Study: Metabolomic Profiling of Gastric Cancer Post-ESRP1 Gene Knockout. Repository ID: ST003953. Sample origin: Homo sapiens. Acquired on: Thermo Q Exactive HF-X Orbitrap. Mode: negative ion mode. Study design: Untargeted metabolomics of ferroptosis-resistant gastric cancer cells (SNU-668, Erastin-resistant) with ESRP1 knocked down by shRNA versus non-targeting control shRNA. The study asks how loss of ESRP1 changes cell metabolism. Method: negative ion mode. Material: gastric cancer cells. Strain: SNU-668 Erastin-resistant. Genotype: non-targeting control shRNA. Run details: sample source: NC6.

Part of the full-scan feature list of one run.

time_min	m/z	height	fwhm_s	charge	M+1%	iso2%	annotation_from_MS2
3.70	89.0233	1.9e7	7	-	-	-
3.71	91.0026	4.3e7	2	-	-	-
3.75	112.9846	4.0e6	13	-	-	-
3.76	91.0026	4.2e7	3	-	-	-
3.78	91.0025	4.0e7	2	-	-	-
3.79	91.0025	4.3e7	1	-	-	-
3.81	91.0025	4.4e7	1	-	-	-
3.82	138.9200	7.1e6	11	-	-	-
3.83	91.0025	4.6e7	2	-	-	-
3.88	91.0025	4.5e7	2	-	-	-
3.91	91.0025	4.4e7	2	-	-	-
3.93	273.1277	4.1e6	3	1	15	4
3.94	91.0025	4.7e7	2	-	-	-
3.98	259.1297	4.2e6	3	1	13	-
3.98	91.0025	4.6e7	4	-	-	-
3.98	192.0659	1.2e7	4	1	12	-	C10H11NO3 [M-H]-
4.04	91.0025	4.5e7	1	-	-	-
4.05	394.1612	5.7e6	3	1	21	3
4.05	162.8382	1.2e7	44	-	-	-
4.11	91.0025	4.5e7	7	-	-	-
4.12	374.2211	1.9e7	6	1	20	32
4.12	384.2499	7.1e6	6	1	21	3
4.17	91.0025	4.3e7	1	-	-	-
4.21	91.0025	4.6e7	2	-	-	-
4.21	207.8362	8.7e6	135	-	-	-
4.21	112.9845	4.0e6	25	-	-	-
4.26	128.8911	4.1e6	12	-	-	-
4.34	91.0025	4.5e7	2	-	-	-
4.36	91.0025	4.4e7	2	-	-	-
4.37	92.9270	3.9e6	2	-	-	-
4.38	128.8911	4.8e6	5	-	-	-
4.39	205.8391	8.9e6	136	-	-	-
4.45	91.0025	4.7e7	2	-	-	-
4.46	91.0025	4.4e7	1	-	-	-
4.46	128.8911	5.0e6	6	-	-	-
4.46	92.9269	4.4e6	3	-	-	-
4.51	128.8911	4.9e6	2	-	-	-
4.52	91.0025	4.6e7	3	-	-	-
4.54	128.8911	5.7e6	2	-	-	-
4.54	92.9271	4.5e6	2	-	-	-
4.57	91.0025	4.8e7	1	-	-	-
4.59	128.8911	5.1e6	2	-	-	-
4.60	155.9102	6.0e6	34	-	-	-
4.61	91.0025	4.7e7	2	-	-	-
4.63	128.8911	5.3e6	1	-	-	-
4.63	487.3049	1.7e7	3	1	27	30
4.64	497.3336	5.8e6	3	1	25	5
4.64	91.0025	4.7e7	3	-	-	-
4.68	92.9270	4.3e6	2	-	-	-
4.70	91.0025	4.6e7	2	-	-	-
4.70	128.8911	6.5e6	5	-	-	-
4.71	91.0025	4.5e7	1	-	-	-
4.73	128.8911	6.0e6	3	-	-	-
4.76	128.8911	6.3e6	1	-	-	-
4.79	92.9271	3.9e6	1	-	-	-
4.80	91.0025	4.1e7	1	-	-	-
4.81	92.9270	4.6e6	2	-	-	-
4.81	80.9738	3.9e6	4	-	-	-
4.82	80.9737	4.0e6	5	-	-	-
4.86	158.9777	1.7e7	96	1	2	-
4.86	91.0025	4.9e7	2	-	-	-
4.86	128.8911	6.6e6	6	-	-	-
4.86	202.1078	4.9e6	3	1	12	-
4.87	92.9269	4.9e6	6	-	-	-
4.88	128.8911	6.5e6	2	-	-	-
4.90	91.0025	4.7e7	2	-	-	-
4.92	155.9102	9.1e6	19	-	-	-
4.93	91.0025	5.1e7	1	-	-	-
4.94	92.9271	4.8e6	2	-	-	-
4.94	128.8911	6.9e6	3	-	-	-
4.97	128.8911	7.4e6	1	-	-	-
4.97	92.9270	4.8e6	2	-	-	-
5.01	92.9269	5.3e6	3	-	-	-
5.02	128.8911	7.8e6	3	-	-	-
5.03	91.0025	4.8e7	1	-	-	-
5.05	158.9777	1.6e7	10	-	-	-
5.09	91.0025	5.2e7	2	-	-	-
5.10	91.0026	4.6e7	3	-	-	-
5.12	80.9737	4.4e6	3	-	-	-
5.14	92.9270	5.0e6	2	-	-	-
5.20	94.9240	4.1e6	10	-	-	-
5.23	94.9239	4.1e6	1	-	-	-
5.24	91.0025	4.8e7	5	-	-	-
5.24	80.9738	4.6e6	7	-	-	-
5.28	128.8911	9.0e6	15	-	-	-
5.29	80.9738	4.6e6	3	-	-	-
5.30	91.0026	4.8e7	5	-	-	-
5.32	128.8911	9.4e6	3	-	-	-
5.33	155.9102	1.3e7	23	-	-	-
5.35	94.9240	4.4e6	9	-	-	-
5.36	91.0026	4.6e7	2	-	-	-
5.39	158.9777	1.6e7	11	-	-	-
5.40	91.0026	5.3e7	7	-	-	-
5.40	110.9249	4.0e6	4	-	-	-
5.40	94.9239	4.4e6	3	-	-	-
5.41	353.0485	5.0e6	4	1	24	5
5.42	92.9269	6.5e6	5	-	-	-
5.46	80.9738	5.2e6	6	-	-	-
5.50	94.9239	4.9e6	7	-	-	-
5.51	110.9249	4.2e6	4	-	-	-
